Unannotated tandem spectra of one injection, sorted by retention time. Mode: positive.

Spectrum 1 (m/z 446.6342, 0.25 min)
{281.0698, 23}
{279.0385, 77}
{273.0705, 20}
{272.0652, 29}
{264.0679, 51}
{261.0287, 48}
{249.0275, 18}
{237.0276, 25}
{219.0171, 51}
{204.0855, 20}
{200.0431, 61}
{191.0388, 100}
{189.0055, 35}
{182.0344, 23}
{177.0068, 41}
{170.9959, 55}
{158.9960, 54}
{138.0547, 47}

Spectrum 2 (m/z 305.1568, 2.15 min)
{305.1555, 100}
{138.0632, 2}
{137.0598, 25}

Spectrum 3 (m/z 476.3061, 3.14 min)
{267.1600, 67}
{266.1395, 28}
{265.1392, 67}
{265.1031, 30}
{249.0703, 30}
{233.0756, 46}
{229.0956, 100}
{197.0117, 33}
{185.0495, 24}
{184.0766, 74}
{183.0906, 47}
{177.1147, 31}
{156.0823, 26}
{149.0600, 29}
{133.0850, 80}
{130.0665, 28}
{89.0598, 96}

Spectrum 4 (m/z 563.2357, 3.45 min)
{365.1344, 11}
{338.1059, 10}
{337.1043, 37}
{323.1486, 9}
{321.1233, 12}
{320.1085, 25}
{319.1040, 100}
{307.1540, 9}
{302.0977, 17}
{301.0948, 50}
{292.1228, 8}
{291.1212, 8}
{283.1219, 7}
{267.1546, 26}
{263.0783, 40}
{247.0916, 31}
{245.0684, 24}
{227.0582, 14}

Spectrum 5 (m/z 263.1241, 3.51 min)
{263.1217, 85}
{208.1403, 88}
{190.0636, 52}
{173.0606, 52}
{151.1097, 40}
{145.0628, 41}
{123.0793, 100}
{97.1020, 54}
{91.0553, 39}

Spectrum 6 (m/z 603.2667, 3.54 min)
{433.1732, 5}
{417.1671, 4}
{416.1661, 23}
{415.1624, 100}
{281.0898, 4}
{264.0823, 6}
{263.0793, 70}
{246.0716, 5}
{245.0688, 43}
{227.0580, 21}

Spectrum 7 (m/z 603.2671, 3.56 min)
{417.1659, 8}
{416.1645, 22}
{415.1622, 100}
{366.1389, 5}
{365.1346, 26}
{337.1031, 12}
{323.1413, 5}
{307.1481, 8}
{291.1161, 6}
{281.0930, 16}
{265.1399, 22}
{264.0821, 13}
{263.0789, 90}
{246.0730, 10}
{245.0681, 53}
{228.0620, 5}
{227.0558, 33}
{181.0493, 6}

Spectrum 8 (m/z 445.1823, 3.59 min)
{445.1802, 100}
{301.1251, 5}
{283.1124, 5}
{263.0779, 7}
{245.0713, 10}
{233.0768, 7}
{227.0573, 5}
{189.0470, 8}

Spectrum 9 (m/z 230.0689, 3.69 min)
{215.0214, 52}
{202.0140, 4}
{197.0106, 52}
{184.0036, 8}
{179.0006, 44}
{165.9934, 7}
{163.0266, 7}
{160.9901, 35}
{150.0618, 4}
{149.0587, 44}
{147.9834, 6}
{145.0159, 4}
{106.0368, 5}
{105.0330, 100}
{100.9903, 4}
{95.0492, 4}
{77.0382, 7}

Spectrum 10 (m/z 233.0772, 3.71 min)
{233.0761, 56}
{216.0250, 51}
{215.0215, 82}
{201.0022, 19}
{199.0143, 11}
{198.0142, 36}
{197.0103, 71}
{184.0023, 27}
{180.0041, 31}
{179.0006, 76}
{165.9922, 22}
{161.9948, 27}
{160.9900, 47}
{150.0667, 15}
{149.0580, 14}
{147.9845, 15}
{106.0355, 32}
{105.0328, 100}

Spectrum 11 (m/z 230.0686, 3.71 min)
{215.0213, 52}
{202.0145, 3}
{197.0108, 53}
{184.0031, 8}
{179.0004, 43}
{165.9921, 9}
{163.0266, 5}
{160.9899, 38}
{150.0621, 4}
{149.0586, 46}
{147.9827, 7}
{145.0152, 4}
{106.0366, 5}
{105.0329, 100}
{100.9903, 5}
{95.0492, 3}
{77.0384, 8}

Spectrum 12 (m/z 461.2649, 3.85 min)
{285.0654, 6}
{267.0526, 4}
{251.1593, 8}
{251.1259, 4}
{250.1518, 5}
{249.1463, 23}
{247.0846, 3}
{234.0799, 9}
{233.0771, 100}
{197.0099, 5}
{178.9980, 5}
{177.1109, 4}
{149.0581, 3}
{133.0862, 9}
{124.0786, 6}
{105.0313, 8}
{89.0591, 12}

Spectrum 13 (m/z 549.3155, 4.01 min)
{365.1358, 9}
{338.1059, 21}
{337.1034, 100}
{325.1950, 5}
{323.1446, 6}
{249.1431, 4}
{243.0909, 3}
{233.0767, 12}
{221.1326, 3}
{209.0750, 3}
{177.1112, 16}
{133.0853, 25}
{123.0407, 5}
{102.0671, 5}
{89.0597, 20}

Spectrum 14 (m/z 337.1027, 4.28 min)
{337.1026, 38}
{335.1810, 100}
{209.0758, 3}
{197.0078, 8}
{149.0105, 6}
{130.9991, 4}
{123.0769, 7}
{105.0321, 8}

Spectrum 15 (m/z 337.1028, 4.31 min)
{337.1005, 22}
{335.1801, 100}
{169.0144, 3}
{149.0089, 3}
{131.0006, 3}

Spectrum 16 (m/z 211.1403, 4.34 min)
{211.1412, 10}
{154.0738, 7}
{150.0601, 5}
{149.0586, 48}
{138.1288, 5}
{114.0905, 6}
{105.0329, 100}
{98.0583, 3}
{95.0854, 4}
{77.0373, 7}
{70.0662, 5}

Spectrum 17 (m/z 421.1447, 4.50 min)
{421.1443, 100}
{419.2379, 9}
{313.0922, 7}
{305.0984, 3}
{285.0552, 3}
{261.1057, 26}
{215.0222, 7}
{197.0116, 8}
{178.9973, 4}
{173.1245, 3}
{160.9904, 4}
{157.0807, 4}
{105.0335, 6}

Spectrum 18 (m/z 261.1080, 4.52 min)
{261.1076, 100}
{219.0129, 3}
{216.0238, 7}
{215.0209, 26}
{199.0243, 4}
{198.0160, 4}
{197.0099, 25}
{191.0605, 4}
{183.9996, 5}
{182.9933, 3}
{180.0043, 10}
{178.9995, 24}
{175.0050, 4}
{161.9922, 9}
{160.9892, 17}
{130.9993, 3}
{106.0351, 5}
{105.0326, 15}

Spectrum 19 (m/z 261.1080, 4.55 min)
{261.1074, 100}
{219.0149, 4}
{216.0254, 11}
{215.0208, 20}
{203.0235, 3}
{201.0023, 3}
{198.0120, 7}
{197.0106, 16}
{180.0044, 6}
{179.0325, 2}
{178.9997, 11}
{165.9947, 4}
{161.9927, 5}
{160.9897, 15}
{149.0111, 4}
{141.0236, 3}
{112.9902, 3}
{105.0332, 15}

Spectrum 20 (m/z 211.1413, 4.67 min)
{211.1416, 4}
{183.1506, 4}
{154.0708, 3}
{149.0580, 36}
{133.0989, 6}
{107.0844, 4}
{105.0690, 6}
{105.0331, 100}
{98.0587, 12}
{95.0844, 4}
{91.0533, 5}
{77.0388, 4}
{70.0657, 4}

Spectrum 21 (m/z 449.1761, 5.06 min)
{449.1751, 100}
{447.2781, 5}
{447.2315, 4}
{334.0947, 6}
{333.0925, 33}
{267.0506, 3}
{233.0808, 6}
{227.1252, 4}
{203.1250, 4}
{197.0108, 3}
{185.1146, 3}
{175.0247, 3}
{149.0573, 3}
{139.1107, 5}
{123.0438, 3}
{121.1016, 4}
{105.0355, 4}
{97.0996, 3}

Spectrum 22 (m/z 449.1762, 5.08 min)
{449.1763, 100}
{447.2686, 11}
{447.2320, 11}
{333.0932, 11}
{327.1446, 4}
{261.1051, 6}
{233.0752, 8}
{229.0688, 12}
{197.0110, 5}
{193.0390, 4}
{179.0001, 7}
{157.0176, 4}
{139.1090, 4}
{131.0009, 5}

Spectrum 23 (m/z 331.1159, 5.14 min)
{166.0577, 6}
{165.0533, 95}
{150.0617, 7}
{149.0583, 78}
{122.0292, 3}
{121.0279, 100}
{106.0370, 3}
{105.0330, 30}

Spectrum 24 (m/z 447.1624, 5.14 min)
{327.1405, 12}
{261.1047, 5}
{241.1484, 4}
{229.0645, 4}
{227.1257, 7}
{215.0216, 5}
{197.0094, 4}
{193.0855, 4}
{163.0726, 6}
{150.0627, 15}
{150.0258, 3}
{149.0580, 100}
{149.0226, 22}
{125.0969, 5}
{123.0783, 4}
{121.0289, 4}
{105.0319, 18}
{97.0663, 3}

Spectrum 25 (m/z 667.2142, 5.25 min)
{610.2576, 11}
{609.2518, 54}
{549.2246, 21}
{490.2110, 10}
{489.2022, 13}
{429.1846, 12}
{369.1656, 10}
{365.1379, 12}
{354.1016, 21}
{353.0973, 91}
{338.1083, 22}
{337.1035, 100}
{335.2184, 17}
{227.1409, 30}
{169.0998, 10}
{137.0579, 8}
{123.0421, 10}
{95.0499, 13}

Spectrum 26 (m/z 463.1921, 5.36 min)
{463.1896, 100}
{461.2845, 5}
{461.2522, 5}
{348.1148, 5}
{347.1067, 25}
{293.1411, 3}
{253.0236, 3}
{243.0841, 8}
{237.0625, 3}
{233.0760, 5}
{149.0590, 3}
{139.0050, 5}
{123.0408, 5}
{119.0848, 3}
{105.0329, 3}

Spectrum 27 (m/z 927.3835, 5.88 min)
{927.3796, 100}
{869.3632, 5}
{868.3633, 11}
{867.3607, 33}
{808.3589, 4}
{807.3384, 12}
{748.3065, 3}
{747.3142, 3}
{687.2938, 3}
{567.2567, 3}
{425.2323, 3}
{366.2125, 3}
{365.2155, 3}
{306.1866, 2}
{305.1949, 3}
{123.0801, 2}
{123.0426, 3}
{117.0676, 2}

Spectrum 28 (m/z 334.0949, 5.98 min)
{215.0218, 11}
{197.0111, 10}
{179.0007, 8}
{160.9903, 8}
{150.0623, 9}
{149.0589, 100}
{106.0365, 4}
{105.0331, 53}

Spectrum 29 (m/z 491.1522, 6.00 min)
{476.1091, 14}
{475.1052, 47}
{389.0896, 12}
{371.0792, 22}
{345.0636, 5}
{335.0974, 11}
{334.0947, 100}
{285.0634, 11}
{267.0529, 10}
{249.0426, 6}
{215.0217, 14}
{197.0111, 13}
{179.0009, 11}
{160.9901, 10}
{150.0623, 10}
{149.0590, 93}
{106.0364, 6}
{105.0331, 63}

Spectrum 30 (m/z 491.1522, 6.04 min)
{476.1089, 14}
{475.1052, 45}
{389.0891, 13}
{371.0784, 20}
{345.0625, 6}
{335.0974, 10}
{334.0946, 100}
{285.0635, 10}
{267.0523, 11}
{249.0428, 5}
{215.0214, 16}
{197.0109, 13}
{179.0008, 11}
{160.9900, 9}
{150.0626, 12}
{149.0589, 96}
{106.0361, 5}
{105.0330, 67}

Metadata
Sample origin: Homo sapiens
MS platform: maXis
Material: infant stool
Method: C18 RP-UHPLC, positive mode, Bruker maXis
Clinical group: preterm infant
Dataset: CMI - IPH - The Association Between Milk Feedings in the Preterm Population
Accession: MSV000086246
